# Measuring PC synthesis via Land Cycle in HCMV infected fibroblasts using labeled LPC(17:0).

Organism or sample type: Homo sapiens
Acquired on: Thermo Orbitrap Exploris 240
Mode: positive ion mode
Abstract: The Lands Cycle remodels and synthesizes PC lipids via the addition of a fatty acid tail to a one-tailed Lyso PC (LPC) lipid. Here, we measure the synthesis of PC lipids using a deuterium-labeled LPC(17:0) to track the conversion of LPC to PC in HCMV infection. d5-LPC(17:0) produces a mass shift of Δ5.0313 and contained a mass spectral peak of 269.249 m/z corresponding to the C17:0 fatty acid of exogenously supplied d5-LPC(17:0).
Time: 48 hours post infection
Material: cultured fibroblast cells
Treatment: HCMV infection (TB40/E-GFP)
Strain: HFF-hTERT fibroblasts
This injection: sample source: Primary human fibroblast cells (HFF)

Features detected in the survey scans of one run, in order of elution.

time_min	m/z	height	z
14.10	1087.0363	1.7e5	1
14.10	1031.0099	8.4e4	1
14.14	759.6993	2.3e5	1
14.14	838.8377	2.1e5	1
14.14	754.7432	1.6e5	1
14.15	369.3516	4.9e5	1
14.15	1028.9581	9.4e4	1
14.16	785.7147	6.8e5	1
14.17	864.8532	9.3e5	1
14.17	780.7595	8.4e5	1
14.17	850.8377	1.6e5	1
14.17	822.8064	1.0e5	1
14.17	1049.0206	9.0e4	1
14.17	807.7709	8.5e4	1
14.19	964.9266	1.3e5	1
14.22	990.9419	1.6e5	1
14.23	1075.0364	1.2e5	1
14.26	1016.9579	1.5e5	1
14.26	1101.0521	8.3e4	-
14.33	760.5852	2.0e5	-
14.35	878.8686	9.3e4	1
14.35	799.7305	8.8e4	1
14.36	794.7750	8.3e4	1
14.43	932.9731	1.1e5	1
14.51	1281.0521	2.4e5	1
14.51	1365.1456	1.5e5	1
14.54	866.8688	2.2e5	1
14.54	787.7305	1.5e5	1
14.54	369.3516	1.2e5	-
14.54	782.7744	1.1e5	1
14.77	1263.1877	1.2e5	1
14.82	980.8636	1.3e5	-
14.82	685.6161	8.2e4	-
15.02	517.4466	9.4e4	-
15.04	594.1607	6.2e5	-
15.04	402.1186	9.1e4	-
15.17	441.2975	8.2e4	-
15.20	1331.2491	2.4e5	1
15.61	1399.3123	1.1e5	1
15.68	497.3817	9.4e4	-
16.55	478.3891	6.1e5	-
16.71	424.2175	1.4e5	-
17.02	542.4262	1.3e5	-
17.03	586.4526	1.2e5	-
17.13	409.1622	1.7e5	-
17.13	382.1708	1.4e5	-
17.35	441.2248	1.0e6	-
17.38	442.2282	2.8e5	-
17.38	725.3662	9.2e4	-
17.45	490.2281	2.1e5	-
17.47	423.2139	4.3e5	-
17.47	483.2717	3.3e5	-
17.47	479.3198	1.7e5	-
17.50	469.2196	1.7e5	-
17.52	381.1674	6.1e5	-
17.52	489.2247	5.9e5	-
17.62	358.2013	8.0e5	1
17.62	520.3632	4.9e5	-
17.62	600.5199	3.2e5	-
17.62	450.3578	2.5e5	-
17.62	684.6137	2.2e5	-
17.62	550.3525	1.9e5	-
17.62	569.3668	1.8e5	-
17.62	521.4394	8.8e4	-
17.62	563.4130	8.7e4	-
17.62	506.3476	8.3e4	-
17.62	209.2012	8.1e4	-
17.63	427.1727	3.3e5	-
17.63	419.2621	1.4e5	1
17.63	457.1364	1.1e5	-
17.64	572.4884	1.1e5	-
17.67	568.3633	4.5e5	-
17.67	502.3527	3.7e5	1
17.67	562.4103	2.4e5	-
17.67	520.4359	2.3e5	-
17.67	712.6451	1.3e5	-
17.67	610.4103	1.2e5	-
17.68	478.3164	5.5e5	-
17.68	404.2068	2.8e5	-
17.68	526.3163	1.9e5	-
17.68	554.3477	8.2e4	-
17.76	394.2226	1.1e6	1
17.80	401.1839	9.5e4	-
17.85	436.2694	7.1e5	-
17.85	392.2878	5.8e5	-
17.85	257.2668	4.7e5	-
17.85	285.2981	3.8e5	-
17.85	453.2248	1.7e5	-
17.85	488.3007	1.2e5	-
17.86	400.1813	4.8e5	-
17.87	279.1590	1.6e5	-
17.89	683.3191	1.3e5	-
17.89	428.1761	8.7e4	-
17.90	484.1555	1.4e5	-
17.91	376.2119	8.1e5	-
17.91	398.3630	2.2e5	-
17.93	484.2691	4.5e5	1
17.93	377.1962	9.9e4	-
17.96	209.1172	4.2e5	-
17.96	460.3058	2.5e5	-
17.96	442.2948	1.4e5	-
17.97	448.2694	1.2e5	-
17.97	700.6354	1.0e5	-
17.98	782.7234	1.6e5	-
17.98	548.3583	1.1e5	-
17.99	466.2588	2.0e5	-
18.00	464.2643	1.4e5	-
18.03	755.6955	1.4e5	-
18.07	377.2153	2.1e5	1
18.07	488.3371	9.4e4	-
18.15	630.4788	1.0e5	-
18.17	528.4107	1.5e5	-
18.19	437.2729	2.0e5	1
18.20	418.2589	4.8e5	-
18.20	393.2907	9.9e4	-
18.20	405.2102	9.7e4	-
18.21	419.2432	1.3e5	-
18.31	594.1607	1.8e5	-
18.77	564.4318	1.5e5	-
19.28	358.3681	9.2e4	-
19.32	467.1651	1.1e5	-
19.41	616.4632	1.2e5	-
19.49	479.3925	2.0e5	1
19.49	657.5856	1.5e5	1
19.50	484.3844	1.2e5	-
19.56	363.1568	1.3e5	-
19.66	536.4002	9.7e4	-
20.04	531.2717	1.2e5	-
20.07	521.3667	1.7e5	-
20.07	251.1642	1.1e5	-
20.43	454.3740	9.3e4	-
20.66	656.5825	3.5e5	-
20.66	960.8941	1.8e5	-
20.66	629.5546	1.7e5	-
20.66	672.6046	1.5e5	1
20.66	765.5777	1.5e5	-
20.66	592.4630	1.4e5	-
20.66	601.5232	1.4e5	-
20.66	983.8826	1.3e5	-
20.66	464.3734	1.2e5	1
20.66	981.8671	1.1e5	-
20.66	750.5588	1.0e5	-
20.66	685.6166	9.8e4	-
20.66	959.8830	9.7e4	-
20.75	422.2174	2.0e5	-
20.76	413.2663	6.4e5	-
20.76	591.4595	3.4e5	-
20.76	471.2141	1.8e5	-
20.76	516.3320	8.9e4	1
20.77	535.3969	2.6e5	-
20.78	474.0711	1.0e5	-
20.97	619.4908	2.1e5	-
21.33	274.2740	1.1e5	-
21.33	957.8676	8.2e4	-
21.38	620.4941	9.8e4	-
21.60	414.2701	1.9e5	-
21.62	563.4285	3.9e5	-
21.79	513.8426	1.1e5	-
21.83	295.9566	1.3e5	-
21.85	594.1609	1.8e5	1
21.85	520.3332	1.2e5	1
21.85	599.1161	9.2e4	-
21.86	564.3589	9.9e4	-
21.89	445.2335	1.8e5	1
21.92	420.8851	8.9e4	-
21.94	608.8771	1.1e5	1
21.95	497.3818	9.2e4	1
21.96	430.9139	4.2e5	-
21.96	634.8765	1.9e5	1
21.96	838.8388	1.5e5	1
21.96	692.8352	1.1e5	-
21.97	226.9515	3.6e5	1
21.97	770.8514	1.9e5	1
21.97	278.2454	1.4e5	-
21.97	760.8227	1.0e5	-
21.98	702.8640	2.6e5	1
21.98	498.9014	2.5e5	1
21.98	362.9265	1.4e5	-
21.99	566.8889	2.3e5	1
22.02	760.5854	9.5e4	-
22.03	379.1308	8.5e4	-
22.17	513.8427	1.1e5	-
22.36	766.6205	9.2e4	-
22.50	760.5856	5.9e5	1
22.50	774.6013	3.0e5	1
22.50	746.5701	2.9e5	1
22.50	786.6012	2.8e5	1
22.50	732.5544	2.2e5	1
22.50	765.6169	2.2e5	1
22.50	779.6326	2.2e5	1
22.50	758.5701	2.0e5	1
22.50	788.6167	1.7e5	1
22.50	703.5752	9.7e4	-
22.50	751.6015	8.9e4	1
22.50	744.5544	8.3e4	1
22.50	734.5698	8.2e4	1
22.52	772.5856	1.9e5	1
22.64	772.5857	1.6e5	-
22.64	775.6048	1.3e5	1
23.59	214.9176	8.1e4	-
